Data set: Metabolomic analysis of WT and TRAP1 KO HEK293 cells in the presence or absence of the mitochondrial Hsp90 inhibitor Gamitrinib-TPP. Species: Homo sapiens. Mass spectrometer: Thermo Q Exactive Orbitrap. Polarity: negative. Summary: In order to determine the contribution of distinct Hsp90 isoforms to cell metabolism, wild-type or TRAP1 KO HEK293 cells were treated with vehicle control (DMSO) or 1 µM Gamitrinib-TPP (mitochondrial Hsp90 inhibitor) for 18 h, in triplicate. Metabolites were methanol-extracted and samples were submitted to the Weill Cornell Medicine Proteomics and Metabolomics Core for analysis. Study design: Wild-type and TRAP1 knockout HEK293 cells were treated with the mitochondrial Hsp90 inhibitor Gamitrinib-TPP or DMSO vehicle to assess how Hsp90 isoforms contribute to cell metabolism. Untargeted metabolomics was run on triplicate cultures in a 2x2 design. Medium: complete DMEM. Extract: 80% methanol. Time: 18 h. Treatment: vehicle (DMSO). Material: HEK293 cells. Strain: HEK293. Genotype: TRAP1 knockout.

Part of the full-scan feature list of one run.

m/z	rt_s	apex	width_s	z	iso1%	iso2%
117.019	647	9.6e5	7	-	-	-
260.979	647	9.3e5	15	-	-	-
167.021	647	8.0e5	9	-	-	-
216.045	647	8.0e5	5	-	-	-
116.973	647	7.6e5	33	-	-	-
292.059	647	7.0e5	8	-	-	-
88.988	647	6.7e5	7	-	-	-
321.003	647	6.4e5	9	-	-	-
232.925	647	6.2e5	15	-	-	-
134.944	647	6.1e5	5	-	-	-
98.025	647	5.8e5	127	-	-	-
173.082	647	5.8e5	22	-	-	-
191.020	647	5.1e5	6	-	-	-
156.030	647	5.0e5	5	-	-	-
134.895	647	4.5e5	31	-	-	-
155.046	647	4.4e5	5	-	-	-
287.912	647	4.4e5	5	-	-	-
361.007	647	4.4e5	7	-	-	-
141.031	647	3.8e5	8	-	-	-
102.020	647	3.5e5	49	-	-	-
145.056	648	3.1e6	18	-	-	-
119.035	648	2.4e6	6	-	-	-
88.004	648	1.5e6	202	-	-	-
145.071	648	5.8e5	12	-	-	-
80.917	648	5.0e5	12	-	-	-
108.902	648	3.5e5	27	-	-	-
183.036	649	5.0e6	18	-	-	-
154.062	649	3.3e6	13	-	-	-
145.068	649	2.9e6	15	-	-	-
209.934	649	2.2e6	27	1	11	41
308.099	649	1.6e6	13	1	13	-
112.986	649	9.9e5	33	-	-	-
145.107	649	7.7e5	6	-	-	-
145.015	649	7.2e5	13	-	-	-
174.964	649	7.0e5	23	1	14	37
78.919	649	5.4e5	13	-	-	-
291.131	649	4.9e5	12	-	-	-
226.986	649	4.6e5	11	-	-	-
224.988	649	4.3e5	11	-	-	-
208.935	650	2.1e7	26	-	-	-
210.932	650	9.2e6	26	-	-	-
96.970	650	8.0e6	31	-	-	-
312.908	650	2.5e6	21	1	26	42
311.912	650	6.4e5	22	-	-	-
234.931	650	5.9e5	21	-	-	-
292.104	650	4.6e5	12	-	-	-
262.976	650	4.0e5	14	-	-	-
146.065	651	1.7e7	9	-	-	-
203.021	651	1.9e6	16	1	6	33
336.899	651	5.8e5	11	1	26	16
145.109	653	4.3e5	8	-	-	-
316.115	654	9.7e5	13	-	-	-
129.056	654	5.6e5	190	-	-	-
96.922	654	4.0e5	26	-	-	-
168.043	655	2.5e6	11	1	4	-
98.967	656	3.3e6	17	-	-	-
212.928	656	7.1e5	18	-	-	-
131.046	657	1.4e7	8	1	4	1
195.051	657	4.0e6	11	1	6	1
112.999	657	1.8e6	59	-	-	-
113.036	657	1.1e6	9	-	-	-
282.065	657	9.1e5	14	1	11	-
318.042	657	7.3e5	12	1	10	39
152.884	657	4.4e5	11	-	-	-
268.801	657	3.9e5	9	-	-	-
150.887	657	3.5e5	12	-	-	-
215.033	659	5.4e7	5	1	7	34
305.045	659	2.3e6	21	1	10	5
114.020	659	9.1e5	35	-	-	-
378.099	659	8.5e5	5	-	-	-
319.007	659	6.6e5	5	-	-	-
179.056	659	5.9e5	5	-	-	-
217.048	659	5.4e5	6	1	16	-
367.105	659	3.6e5	5	-	-	-
133.014	660	1.8e6	4	-	-	-
127.015	660	1.0e6	33	-	-	-
132.030	660	7.1e5	4	-	-	-
155.046	660	3.4e5	6	-	-	-
130.957	661	2.9e6	11	-	-	-
87.009	661	1.4e6	56	-	-	-
132.954	661	1.1e6	20	-	-	-
698.088	663	5.0e5	11	1	24	33
343.091	665	3.6e6	16	1	13	33
74.025	665	1.7e6	16	1	3	-
307.115	666	2.5e7	15	1	12	2
89.025	666	4.3e6	5	-	-	-
187.073	666	1.7e6	15	1	8	-
365.073	666	7.0e5	12	1	13	30
662.108	666	6.9e5	14	1	23	-
270.066	672	1.0e6	14	1	9	4
104.035	673	4.1e6	10	1	3	-
286.912	673	9.3e5	11	-	-	-
161.994	675	5.7e5	11	-	-	-
272.055	676	1.1e6	15	1	8	33
236.078	677	6.9e6	14	1	9	1
116.035	677	1.5e6	16	1	4	-
278.001	677	8.5e5	12	-	-	-
328.115	680	5.9e5	10	1	16	-
174.088	680	5.7e5	15	1	7	-
266.088	681	3.4e6	11	1	10	2
